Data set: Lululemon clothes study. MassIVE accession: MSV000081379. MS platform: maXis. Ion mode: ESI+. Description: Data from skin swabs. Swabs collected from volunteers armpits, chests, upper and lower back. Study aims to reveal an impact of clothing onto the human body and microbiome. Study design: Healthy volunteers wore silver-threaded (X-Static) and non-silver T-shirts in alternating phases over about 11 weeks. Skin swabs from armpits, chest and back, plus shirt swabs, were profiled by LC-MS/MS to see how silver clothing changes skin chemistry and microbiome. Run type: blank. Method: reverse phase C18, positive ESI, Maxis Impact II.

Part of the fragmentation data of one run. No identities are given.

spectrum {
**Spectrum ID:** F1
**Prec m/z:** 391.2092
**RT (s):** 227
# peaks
391.210|100.0  389.198|18.1
375.223|14.9  374.213|17.7
373.205|15.8  371.142|11.8
355.222|14.0  347.150|15.4
337.207|12.2  318.157|14.5
309.198|12.7  299.061|13.1
291.152|13.1  282.220|14.5
265.146|16.7  247.201|14.0
223.146|13.1  217.122|13.1
215.069|14.0  199.112|12.7
193.119|19.0  191.129|11.8
183.053|16.3  182.095|11.8
174.130|12.7  171.069|16.7
163.082|15.4  154.028|13.1
129.097|14.9  123.111|16.7
120.076|14.0  113.061|14.5
98.889|11.8  97.065|13.1
95.088|17.2  81.033|12.2
}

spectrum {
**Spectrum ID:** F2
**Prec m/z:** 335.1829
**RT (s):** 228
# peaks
335.183|100.0  333.174|9.3
327.665|7.2  327.182|9.0
318.057|5.1  317.131|7.2
314.156|7.2  303.156|6.9
301.128|4.9  298.104|6.7
285.135|9.8  277.191|5.1
270.137|5.1  254.089|5.1
251.130|5.1  244.092|8.7
239.185|5.7  236.143|4.9
232.142|10.3  222.079|8.2
217.154|5.7  211.145|5.9
206.102|8.0  203.066|6.4
199.101|8.0  197.142|8.2
190.131|5.4  185.025|8.5
178.001|4.6  135.084|6.9
133.097|5.7  131.085|6.9
123.043|6.9  111.071|6.7
107.070|8.2  93.066|8.0
}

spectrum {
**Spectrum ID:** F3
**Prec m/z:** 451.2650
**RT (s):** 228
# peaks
451.265|100.0  449.391|8.9
449.250|42.9  449.218|22.3
442.222|9.6  432.228|16.1
431.219|8.3  431.151|9.6
426.094|8.6  424.106|8.0
415.253|15.8  414.236|12.3
413.239|8.0  361.162|8.0
317.216|8.9  313.210|9.1
292.162|8.3  278.173|9.9
273.048|7.8  262.142|8.6
251.125|16.6  247.125|10.5
245.127|8.6  243.122|16.1
236.137|9.1  187.147|8.3
179.108|10.7  176.115|9.4
171.098|10.5  169.085|8.9
159.119|8.3  149.059|8.3
146.103|9.9  123.043|9.4
112.087|8.3  85.058|9.9
}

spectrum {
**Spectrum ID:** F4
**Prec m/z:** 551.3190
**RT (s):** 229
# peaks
551.318|100.0  549.298|29.9
544.666|14.3  536.005|13.9
535.360|11.6  534.310|12.0
523.182|11.6  509.291|11.6
506.303|13.5  499.265|14.3
433.285|11.6  410.684|16.3
395.171|13.1  383.208|13.1
369.077|11.6  346.115|13.5
343.194|12.0  337.214|12.0
323.159|12.4  309.205|11.6
267.157|19.1  265.166|14.3
264.077|13.5  251.126|11.6
242.120|12.0  239.077|12.7
238.111|12.0  210.153|12.7
209.086|11.6  193.166|12.0
181.089|11.6  163.052|11.6
162.095|13.5  145.113|12.0
121.067|13.1  97.062|13.5
}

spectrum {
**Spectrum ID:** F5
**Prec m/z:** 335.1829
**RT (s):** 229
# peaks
335.183|100.0  333.172|6.9
326.685|6.7  317.678|5.7
316.263|4.7  309.073|6.3
299.193|7.5  299.134|7.7
295.182|5.9  295.151|4.7
291.169|5.5  288.176|6.1
277.151|6.3  261.150|4.5
260.133|6.1  256.116|7.3
253.190|4.1  253.165|6.1
250.150|4.1  247.079|5.3
241.074|4.5  233.141|4.1
213.161|4.3  210.116|7.3
209.120|5.1  208.132|4.3
191.099|7.5  183.104|4.9
177.091|5.3  173.131|6.1
167.070|6.3  160.988|4.5
159.104|4.3  143.995|6.5
143.109|6.9  109.097|5.1
}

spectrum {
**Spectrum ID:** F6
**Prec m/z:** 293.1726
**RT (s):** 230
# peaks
293.172|100.0  291.189|18.9
281.351|15.2  277.173|19.5
275.222|17.1  275.156|17.1
259.170|29.9  256.128|18.9
252.131|21.3  249.144|23.2
248.122|16.5  241.071|19.5
234.167|21.9  230.147|13.4
229.133|15.2  211.168|15.2
211.130|14.0  207.136|14.0
201.161|14.0  197.122|15.2
191.104|26.8  189.125|15.9
183.053|23.2  179.140|17.7
167.105|23.8  167.051|13.4
159.081|14.0  155.068|13.4
147.115|17.1  145.098|17.7
136.061|14.0  114.106|18.9
114.091|16.5  113.057|16.5
109.103|14.6  95.087|17.7
}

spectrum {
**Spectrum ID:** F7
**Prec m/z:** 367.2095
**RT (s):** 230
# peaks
367.207|100.0  365.249|25.9
365.192|37.0  365.147|48.1
349.231|27.8  349.194|28.7
349.060|25.9  348.182|30.6
347.185|36.1  342.247|36.1
339.108|24.1  311.194|27.8
308.208|25.9  307.157|25.0
299.127|31.5  293.048|33.3
275.129|25.0  267.161|25.0
264.168|26.9  253.186|35.2
253.106|25.0  251.127|25.0
248.141|24.1  227.102|34.3
203.069|37.0  193.089|24.1
191.104|25.0  183.134|24.1
183.104|32.4  167.069|28.7
166.097|32.4  157.081|25.0
151.113|25.9  139.072|28.7
123.116|28.7  123.049|29.6
}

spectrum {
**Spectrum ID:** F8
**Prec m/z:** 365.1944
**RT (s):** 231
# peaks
365.189|100.0  363.176|32.0
346.260|38.0  321.195|29.0
319.160|27.0  308.219|29.0
305.192|34.0  293.110|34.0
291.197|30.0  290.205|33.0
285.004|38.0  283.198|36.0
277.175|38.0  275.196|32.0
269.108|26.0  262.165|29.0
257.115|29.0  253.100|36.0
251.156|26.0  249.147|46.0
243.123|27.0  232.109|29.0
225.108|27.0  211.148|32.0
195.151|29.0  190.140|39.0
179.992|26.0  168.074|26.0
167.074|73.0  165.075|31.0
164.114|39.0  159.064|30.0
143.107|42.0  125.095|33.0
123.048|30.0  109.066|32.0
}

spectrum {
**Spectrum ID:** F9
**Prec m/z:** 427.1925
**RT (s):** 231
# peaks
427.194|100.0  425.255|20.1
425.218|57.7  409.238|20.1
397.193|19.5  391.257|19.5
389.235|20.1  384.173|26.2
376.255|20.1  375.359|19.5
346.197|20.1  312.162|28.2
293.140|19.5  282.197|22.1
273.095|24.2  270.149|22.8
249.112|19.5  247.138|28.9
245.157|19.5  245.064|20.1
235.083|20.1  227.076|26.9
224.133|20.1  191.107|20.8
187.036|19.5  163.107|24.2
151.040|22.8  141.087|23.5
135.071|25.5  128.063|26.2
127.112|21.5  127.078|42.3
126.827|21.5  99.043|24.8
95.049|18.8  83.052|29.5
}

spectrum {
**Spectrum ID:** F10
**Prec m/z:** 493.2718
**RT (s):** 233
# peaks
491.260|100.0  475.297|15.9
475.256|19.8  475.243|15.1
473.244|39.2  472.286|15.5
459.159|13.4  439.286|14.7
433.315|12.9  421.266|15.1
407.258|14.7  349.123|12.9
276.116|12.9  275.153|15.5
269.137|13.8  268.165|15.5
267.155|44.8  265.140|14.7
263.163|16.4  261.154|28.0
259.156|14.2  252.160|12.9
251.159|20.7  251.077|14.7
249.145|20.7  247.126|13.8
245.138|38.4  243.064|13.8
227.184|14.2  227.126|25.4
217.093|16.4  211.055|16.4
186.089|12.5  121.103|14.2
109.097|12.9  97.115|12.5
}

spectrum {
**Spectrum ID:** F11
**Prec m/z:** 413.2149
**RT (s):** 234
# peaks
413.217|100.0  397.239|13.5
379.255|19.6  378.232|15.8
351.181|17.0  311.206|9.4
304.160|9.6  284.228|9.1
280.130|8.8  279.158|9.1
273.072|9.4  268.120|9.1
259.166|10.8  241.158|9.6
239.084|10.2  226.143|8.5
225.129|9.4  223.131|9.6
223.096|9.1  213.115|9.4
211.098|17.0  199.878|9.4
199.090|9.1  197.080|8.5
191.113|10.8  190.173|8.8
189.081|10.2  181.127|10.2
149.093|9.4  146.108|11.1
145.118|9.1  143.100|9.4
121.063|9.6  101.057|9.1
99.065|9.6  99.046|19.0
}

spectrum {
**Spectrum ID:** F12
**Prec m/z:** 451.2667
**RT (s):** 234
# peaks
451.264|100.0  449.252|50.9
444.215|11.8  434.257|16.7
432.204|10.8  431.230|16.7
415.206|11.5  413.214|12.2
406.246|10.5  335.193|13.6
331.139|13.2  271.167|11.2
265.115|11.8  261.131|14.6
251.121|12.2  247.136|11.2
246.091|10.5  245.170|11.2
245.133|10.8  240.089|12.9
231.123|10.1  227.131|19.5
223.092|24.0  223.065|13.6
217.128|11.8  213.114|13.2
194.151|10.8  174.110|11.5
159.107|12.5  157.086|10.8
145.101|10.8  139.041|11.8
133.066|10.8  123.045|10.1
111.078|11.2  97.105|12.9
}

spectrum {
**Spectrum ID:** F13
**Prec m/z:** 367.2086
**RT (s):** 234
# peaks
367.212|100.0  365.239|27.5
365.192|71.6  349.697|28.4
349.200|48.6  348.160|45.9
319.139|21.1  311.181|21.1
306.164|24.8  305.171|20.2
299.169|20.2  293.157|21.1
292.173|22.9  291.173|33.0
277.188|24.8  275.199|20.2
265.179|25.7  259.201|24.8
239.063|22.0  235.101|33.9
228.064|30.3  221.164|31.2
221.066|30.3  213.126|32.1
206.089|23.9  183.102|22.0
173.131|31.2  171.088|26.6
167.064|27.5  163.121|21.1
145.099|22.0  141.049|20.2
128.063|22.9  123.074|25.7
111.019|30.3  97.066|32.1
}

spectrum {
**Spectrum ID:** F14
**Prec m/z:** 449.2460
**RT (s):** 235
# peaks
449.248|100.0  447.268|15.7
447.227|27.1  431.229|22.7
429.235|16.1  429.199|11.8
413.206|22.0  394.238|12.2
393.238|12.5  389.232|11.0
354.120|11.4  351.692|13.3
349.209|11.8  349.172|15.7
331.212|16.5  319.133|11.4
306.157|11.0  294.159|14.5
261.154|11.0  259.159|11.8
257.127|11.4  251.163|15.7
251.126|13.3  241.112|13.7
211.097|12.9  192.075|10.6
181.047|11.4  177.176|14.1
167.066|10.6  147.046|11.0
143.105|18.8  137.092|11.8
131.087|11.0  95.084|10.6
95.053|12.9  84.992|10.6
}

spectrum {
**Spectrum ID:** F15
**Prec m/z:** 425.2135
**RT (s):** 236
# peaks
425.216|100.0  423.304|25.2
423.210|33.1  409.266|22.0
407.205|29.1  393.152|31.5
375.178|28.3  373.217|26.0
351.213|50.4  327.160|25.2
324.057|26.0  322.141|22.8
299.103|23.6  297.181|26.0
283.165|22.0  267.121|22.8
255.177|22.8  251.127|21.3
241.155|26.0  240.145|23.6
232.100|21.3  223.137|28.3
221.116|47.2  217.081|21.3
214.163|22.8  211.108|29.9
178.119|21.3  177.086|24.4
171.103|20.5  167.105|23.6
165.136|25.2  143.106|25.2
127.074|27.6  123.083|26.0
121.061|21.3  95.084|25.2
}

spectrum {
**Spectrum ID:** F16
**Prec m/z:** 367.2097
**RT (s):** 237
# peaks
367.213|100.0  365.227|15.4
365.192|27.6  352.173|11.8
351.223|11.4  351.143|11.4
350.204|18.9  349.206|14.5
335.188|10.5  333.197|12.7
332.231|14.0  331.190|11.4
325.136|12.7  319.193|12.7
301.221|13.2  279.154|14.5
277.145|10.5  269.085|12.7
265.140|13.2  245.157|11.0
225.111|11.0  209.085|11.0
189.130|10.5  187.106|12.3
181.084|25.4  167.118|14.0
167.071|11.0  165.054|11.8
164.132|11.8  161.135|11.0
146.038|14.9  140.107|16.2
119.097|14.5  111.084|13.6
99.043|12.7  83.050|13.2
}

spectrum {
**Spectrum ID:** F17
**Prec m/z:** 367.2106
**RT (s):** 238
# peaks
367.210|100.0  365.398|13.4
350.248|11.7  349.196|14.2
347.195|9.7  333.081|10.1
324.185|10.1  305.241|13.0
285.135|12.1  278.223|10.9
277.191|9.7  277.168|9.7
273.111|9.7  263.127|10.1
249.181|23.9  248.047|10.1
232.091|10.1  211.154|10.1
206.091|18.6  203.132|9.7
197.117|11.3  187.074|13.8
183.137|10.9  183.097|12.1
179.103|11.3  173.136|12.5
161.067|11.3  151.077|10.1
147.120|9.3  144.112|9.7
143.069|11.3  137.094|12.5
117.086|14.2  105.070|16.6
97.101|9.3  95.051|13.0
}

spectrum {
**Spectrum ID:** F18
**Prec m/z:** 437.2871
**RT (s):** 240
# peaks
437.285|100.0  435.319|12.4
435.273|77.1  435.242|81.6
421.233|13.8  418.254|13.8
417.241|13.3  415.124|19.3
399.263|13.3  392.074|13.8
376.687|19.7  361.124|11.9
357.240|12.4  334.143|16.1
331.055|14.7  329.188|13.3
327.128|13.8  322.159|16.1
311.075|12.8  301.180|12.4
289.140|12.4  265.150|14.2
226.113|12.4  220.122|14.2
187.042|14.7  184.076|16.1
181.054|14.2  178.983|12.4
167.067|15.1  155.073|11.9
151.113|12.4  135.078|11.9
133.062|13.8  123.076|12.8
100.043|13.3  97.101|30.7
}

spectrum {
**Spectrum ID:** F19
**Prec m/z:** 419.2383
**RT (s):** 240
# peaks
419.238|100.0  413.215|15.6
413.179|25.4  410.693|17.3
405.259|28.3  404.211|21.4
401.295|18.5  399.152|16.8
385.215|15.6  383.240|19.1
356.127|17.9  352.162|15.6
350.195|15.6  321.116|21.4
321.077|25.4  279.133|23.1
278.140|19.1  277.184|19.7
272.171|19.1  271.166|18.5
233.080|23.1  231.033|15.6
229.093|19.7  223.128|17.3
208.109|22.0  205.085|19.7
205.060|19.7  195.098|18.5
185.112|17.9  184.097|15.6
181.046|17.9  167.078|20.2
153.081|16.8  143.059|16.2
121.089|17.9  117.067|16.2
}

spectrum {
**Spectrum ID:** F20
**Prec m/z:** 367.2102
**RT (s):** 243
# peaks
367.214|100.0  365.231|41.2
365.196|24.3  351.184|14.2
335.188|12.8  321.252|12.4
321.170|15.0  295.049|13.7
292.176|15.0  291.147|15.5
283.141|19.5  281.091|12.8
271.170|11.9  251.130|15.5
241.164|16.4  233.114|13.3
232.097|14.2  227.021|15.9
198.088|11.9  195.067|11.9
186.083|12.8  181.070|12.4
177.126|12.4  171.103|11.9
169.120|12.4  167.002|14.2
157.121|12.4  143.093|13.7
137.099|13.7  129.091|20.3
129.041|11.5  119.084|14.6
105.068|12.4  101.021|15.9
99.045|19.5  95.051|13.7
}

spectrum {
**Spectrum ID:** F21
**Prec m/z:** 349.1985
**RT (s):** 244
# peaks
349.200|100.0  347.188|11.0
338.174|8.7  333.200|6.2
332.194|6.7  329.217|8.3
315.198|6.0  315.127|6.9
293.215|6.4  285.054|6.7
284.056|6.0  273.088|6.4
267.125|7.6  260.228|6.0
259.114|6.7  254.147|6.0
253.129|6.2  251.127|6.0
246.069|7.1  245.112|8.0
241.071|6.0  237.148|6.7
233.117|6.7  231.054|7.3
213.158|6.0  193.117|7.8
189.125|6.7  184.076|8.0
181.049|7.3  163.108|6.0
137.097|6.4  121.101|13.5
112.081|5.7  111.044|6.0
101.058|6.4  83.086|7.8
}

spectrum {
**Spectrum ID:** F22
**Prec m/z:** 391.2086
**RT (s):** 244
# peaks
391.211|100.0  389.196|24.6
388.835|7.4  375.222|13.6
371.210|8.2  360.182|8.2
359.155|7.6  355.245|8.5
355.216|7.9  343.180|9.4
327.172|8.5  314.216|9.4
295.155|8.5  295.078|11.9
293.143|9.1  283.087|9.4
247.082|9.1  233.114|7.6
217.098|8.2  213.152|8.2
209.130|9.6  208.115|8.2
201.059|7.9  194.098|7.9
189.124|8.8  185.081|7.4
184.073|7.4  182.087|8.5
165.129|7.1  150.055|10.8
144.112|10.8  143.071|11.3
139.107|8.8  127.112|11.0
123.045|7.6  99.034|9.6
}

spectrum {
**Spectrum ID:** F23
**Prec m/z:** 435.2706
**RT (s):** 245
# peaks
435.272|100.0  433.237|16.5
433.175|10.1  418.222|9.0
402.210|7.0  401.223|13.2
397.181|6.8  383.197|9.9
382.262|7.0  381.102|6.8
343.117|7.7  337.130|6.4
335.184|11.0  328.664|7.9
320.078|6.8  319.160|12.7
304.124|7.9  266.055|7.3
254.121|6.4  248.097|7.0
245.121|6.6  239.059|6.4
233.126|6.4  231.122|6.4
227.123|18.0  209.082|7.3
205.143|6.4  193.098|8.3
167.087|7.0  155.068|7.0
143.107|9.4  125.096|6.8
119.087|7.0  113.097|6.2
111.080|7.7  99.079|6.2
}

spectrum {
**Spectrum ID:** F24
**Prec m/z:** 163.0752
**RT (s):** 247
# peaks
163.073|100.0  107.038|10.4
105.033|20.7
}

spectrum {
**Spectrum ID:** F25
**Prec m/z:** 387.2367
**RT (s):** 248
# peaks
387.236|100.0  372.270|13.2
370.237|13.2  369.201|19.5
335.253|13.2  329.170|15.0
326.138|13.6  306.083|12.7
283.117|21.8  274.122|12.7
258.111|13.2  249.168|15.0
232.057|15.0  227.131|14.6
225.114|13.6  209.084|17.7
189.112|25.5  184.073|12.7
176.152|14.1  175.075|13.2
173.096|14.1  171.099|20.0
169.088|12.7  163.118|13.6
161.089|14.1  159.064|29.1
153.090|20.9  151.111|12.7
143.107|18.2  141.088|14.1
137.054|15.5  135.083|14.1
125.110|17.7  102.055|17.7
97.101|24.5  81.071|13.6
}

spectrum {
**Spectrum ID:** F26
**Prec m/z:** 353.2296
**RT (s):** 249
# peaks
353.228|100.0  351.217|21.9
351.175|6.9  337.221|8.4
337.160|8.9  335.224|9.8
334.219|6.9  334.173|6.9
324.192|6.3  321.169|6.6
318.257|6.6  305.143|6.9
293.170|14.1  283.064|8.4
269.114|6.6  262.213|7.2
255.157|6.3  240.123|6.9
231.175|9.8  224.128|8.4
213.103|6.1  210.899|6.1
207.133|6.3  201.116|7.5
198.091|7.2  195.059|6.9
194.089|6.6  187.109|8.4
185.134|10.4  183.129|6.9
177.091|8.1  172.123|8.9
155.103|8.1  155.068|5.8
153.093|10.1  139.114|7.2
}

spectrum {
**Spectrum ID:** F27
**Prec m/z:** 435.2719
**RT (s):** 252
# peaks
435.269|100.0  433.257|13.5
433.227|18.3  417.262|14.2
378.242|10.2  374.232|7.6
365.150|8.1  358.287|9.4
340.150|7.6  335.194|8.1
330.163|8.6  321.198|8.6
311.194|9.9  309.167|8.1
304.134|7.9  293.138|9.9
291.190|7.4  282.179|9.9
280.133|9.4  275.198|9.4
273.163|9.4  267.125|7.4
263.159|7.6  256.166|7.9
235.103|7.4  215.141|7.9
205.163|8.9  202.105|8.1
199.109|8.6  187.060|7.4
174.133|7.4  173.115|8.4
171.100|7.9  160.996|8.1
159.064|8.1  156.091|8.1
}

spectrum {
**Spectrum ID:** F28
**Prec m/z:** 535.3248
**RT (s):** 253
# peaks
535.322|100.0  533.310|34.7
533.274|25.1  532.253|10.0
526.253|10.0  517.315|11.2
517.283|10.3  516.378|9.4
502.319|11.5  490.662|13.0
487.179|9.4  459.274|10.9
437.274|9.4  393.191|10.0
385.126|10.0  365.227|9.7
339.237|9.7  327.201|14.2
309.182|9.4  295.152|15.4
284.184|11.5  267.160|12.7
263.124|9.1  257.115|9.1
257.064|10.0  247.093|10.0
234.091|10.0  231.139|9.1
221.119|10.3  197.133|9.4
178.071|9.4  169.109|8.8
159.120|9.7  108.991|9.4
99.109|8.8  95.051|10.3
}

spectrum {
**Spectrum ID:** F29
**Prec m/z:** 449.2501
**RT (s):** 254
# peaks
449.251|100.0  447.339|17.2
447.232|26.6  433.279|16.7
431.245|24.6  429.248|40.9
413.225|14.8  411.238|14.3
385.184|15.8  367.175|20.7
360.115|17.2  345.179|15.8
333.170|18.7  322.127|17.2
320.171|14.3  291.163|18.7
288.112|16.7  265.105|14.8
259.175|15.8  249.136|16.3
244.139|18.2  242.108|17.2
239.100|14.3  235.162|14.3
234.046|14.3  227.135|17.7
209.156|16.3  209.122|14.3
199.099|16.7  193.062|14.8
183.094|17.7  181.089|20.7
167.061|15.8  164.091|16.7
143.105|14.3  123.127|16.7
}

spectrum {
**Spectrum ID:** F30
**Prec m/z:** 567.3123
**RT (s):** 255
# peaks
567.321|60.9  565.366|100.0
565.304|67.3  564.362|40.9
564.332|31.8  560.295|29.1
553.303|27.3  533.314|30.9
531.272|28.2  451.712|29.1
447.266|30.9  444.667|30.0
428.481|34.5  397.073|30.9
393.189|31.8  351.202|43.6
321.123|26.4  309.177|27.3
303.215|31.8  283.147|27.3
281.087|27.3  271.160|27.3
267.121|27.3  259.171|27.3
245.135|29.1  238.065|32.7
230.116|27.3  227.131|29.1
221.143|26.4  195.114|30.0
180.064|26.4  171.103|27.3
141.096|29.1  123.077|29.1
117.060|27.3  95.086|26.4
}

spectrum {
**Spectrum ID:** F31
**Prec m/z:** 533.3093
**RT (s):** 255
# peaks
533.305|100.0  526.801|22.7
490.167|19.9  479.313|21.3
477.321|19.2  449.260|19.9
410.160|37.6  409.221|29.1
405.230|24.1  382.180|22.7
375.243|19.9  366.110|19.9
321.687|26.2  317.162|23.4
309.178|21.3  305.170|19.9
299.195|19.2  294.194|22.7
293.213|22.7  245.145|23.4
240.159|19.2  235.091|20.6
234.143|19.2  231.129|21.3
227.180|19.2  225.114|22.7
223.134|22.7  203.089|32.6
180.109|29.1  165.131|19.2
165.090|20.6  160.082|19.9
151.113|19.2  130.115|19.9
123.089|22.0  85.063|19.9
}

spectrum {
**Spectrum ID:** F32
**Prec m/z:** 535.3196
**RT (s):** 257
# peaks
535.323|100.0  533.309|33.0
533.269|30.3  532.212|22.3
519.299|13.8  518.319|14.7
517.318|13.8  503.336|15.2
475.278|13.8  461.250|15.6
393.138|13.8  381.246|13.8
379.281|15.2  377.236|15.6
359.105|13.8  335.184|27.2
325.135|14.3  321.163|19.2
318.672|21.4  317.174|16.1
307.187|16.5  297.077|13.8
271.162|15.6  265.080|16.1
255.084|14.7  251.117|14.7
231.135|17.4  206.122|16.1
203.079|14.3  202.164|14.7
197.116|18.3  181.126|18.3
179.150|17.0  168.053|13.8
149.094|15.2  146.083|13.8
}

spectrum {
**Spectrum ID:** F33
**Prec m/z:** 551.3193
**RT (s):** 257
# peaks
551.314|100.0  549.302|72.1
535.315|30.6  533.313|33.3
531.344|21.8  493.273|22.4
459.264|32.0  451.162|21.1
435.238|27.2  433.261|22.4
429.240|21.8  419.240|21.1
393.225|25.2  365.199|23.1
362.229|22.4  351.179|29.9
349.199|42.8  337.201|26.5
335.228|23.1  335.185|29.2
319.166|23.1  306.190|25.2
306.135|21.1  305.174|21.8
301.096|23.1  291.152|21.1
271.130|21.8  268.125|24.5
251.144|23.1  239.093|23.1
224.141|21.1  195.120|23.1
171.077|21.1  99.045|25.2
95.088|28.6  94.013|25.2
}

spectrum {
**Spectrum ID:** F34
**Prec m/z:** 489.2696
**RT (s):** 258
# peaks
487.249|35.2  487.173|41.7
473.247|31.9  471.811|41.7
471.340|38.5  471.260|63.7
469.245|38.5  446.331|34.1
409.249|30.8  371.230|35.2
317.174|31.9  301.169|47.2
286.124|40.7  281.164|33.0
277.141|41.7  275.128|45.0
265.143|33.0  261.050|100.0
255.103|31.9  254.143|30.8
253.068|33.0  251.165|36.3
245.140|71.5  245.107|53.9
241.123|29.7  227.186|30.8
227.126|37.4  210.130|33.0
206.145|30.8  198.919|34.1
193.128|29.7  189.092|38.5
189.070|33.0  137.059|56.1
113.097|29.7  101.055|29.7
}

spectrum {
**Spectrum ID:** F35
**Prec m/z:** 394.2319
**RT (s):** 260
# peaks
379.248|57.1  375.252|73.5
359.181|75.5  349.197|55.1
317.245|63.3  300.167|79.6
295.096|59.2  289.110|55.1
279.167|55.1  276.217|65.3
276.137|69.4  266.156|55.1
262.116|100.0  238.093|75.5
236.149|69.4  226.098|59.2
219.157|59.2  205.109|55.1
187.106|55.1  181.115|55.1
179.034|61.2  177.051|57.1
173.141|55.1  169.093|69.4
165.087|55.1  163.111|59.2
163.072|63.3  161.096|73.5
151.112|98.0  127.112|77.6
123.082|73.5  107.074|59.2
107.050|57.1  97.065|59.2
91.056|61.2  81.062|59.2
}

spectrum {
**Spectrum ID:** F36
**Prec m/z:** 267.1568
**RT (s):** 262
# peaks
267.154|100.0  255.107|17.2
251.197|5.5  251.162|11.7
250.159|19.0  249.181|11.7
249.154|14.1  231.142|9.8
225.111|11.7  223.132|11.7
213.164|11.0  213.120|18.4
210.148|13.5  207.136|17.2
193.125|19.0  191.113|12.3
189.103|16.0  173.099|16.0
165.001|11.7  153.103|12.3
144.109|16.0  125.101|20.9
109.003|14.7  99.044|18.4
}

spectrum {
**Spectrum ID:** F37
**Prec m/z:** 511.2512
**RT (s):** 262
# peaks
511.252|100.0  509.305|18.2
509.277|37.7  477.226|15.5
475.336|14.6  459.261|15.0
458.766|15.9  455.288|14.6
415.226|15.0  399.224|14.1
382.200|16.4  339.215|16.4
323.145|24.5  319.160|16.4
290.164|17.7  276.154|14.1
276.118|15.0  267.120|15.5
255.167|15.9  249.112|14.1
216.105|16.8  206.066|17.3
205.123|26.4  205.103|15.9
189.063|15.9  181.123|15.5
181.091|14.1  177.145|14.1
165.067|14.1  163.111|13.2
143.111|14.1  139.109|15.0
135.076|13.6  123.069|13.2
95.081|15.0  87.040|14.6
}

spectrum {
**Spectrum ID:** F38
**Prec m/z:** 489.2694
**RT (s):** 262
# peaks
487.335|31.0  473.267|38.8
472.265|26.4  471.256|100.0
454.250|28.7  451.263|31.8
431.178|24.8  396.229|24.8
336.192|24.8  333.168|45.0
315.191|31.0  284.157|43.4
283.157|35.7  267.129|24.8
265.120|24.8  249.146|27.1
245.139|48.1  228.160|23.3
227.127|75.2  217.113|29.5
213.106|24.8  209.153|30.2
209.121|23.3  191.108|33.3
191.072|25.6  189.114|24.8
181.121|51.2  178.129|24.0
173.118|23.3  169.122|25.6
163.116|27.1  151.074|27.1
133.106|30.2  124.077|24.8
109.103|26.4  95.051|23.3
}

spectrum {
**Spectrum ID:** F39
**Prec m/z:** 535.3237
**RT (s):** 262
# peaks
535.321|100.0  533.409|12.8
533.304|44.2  519.339|21.9
517.313|16.5  515.206|13.2
505.793|13.2  501.338|16.1
499.285|13.2  447.107|13.2
419.241|28.9  394.171|17.8
381.232|14.1  331.132|12.4
319.153|12.0  311.125|14.5
309.168|12.8  307.150|12.0
303.157|14.5  301.692|14.1
293.168|13.6  275.123|14.9
228.142|15.7  227.127|12.8
223.096|25.6  191.143|13.2
191.072|12.4  183.102|17.4
179.149|12.4  177.096|12.0
165.129|12.8  165.054|13.6
163.187|12.4  155.115|16.9
142.092|13.6  119.038|12.4
}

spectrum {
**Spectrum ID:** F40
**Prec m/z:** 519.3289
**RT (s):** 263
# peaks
517.309|94.8  517.278|63.8
501.280|86.2  500.313|53.4
485.196|63.8  463.312|50.0
461.295|51.7  403.214|63.8
401.217|58.6  393.238|50.0
367.220|51.7  361.208|58.6
341.206|55.2  318.158|62.1
309.164|63.8  307.136|100.0
287.227|50.0  267.150|48.3
267.112|51.7  251.017|48.3
249.119|53.4  248.182|63.8
245.142|56.9  238.118|70.7
229.160|58.6  225.156|56.9
213.108|50.0  209.153|51.7
199.096|48.3  197.081|50.0
184.030|50.0  178.097|48.3
169.085|53.4  133.099|65.5
113.100|70.7  109.064|58.6
}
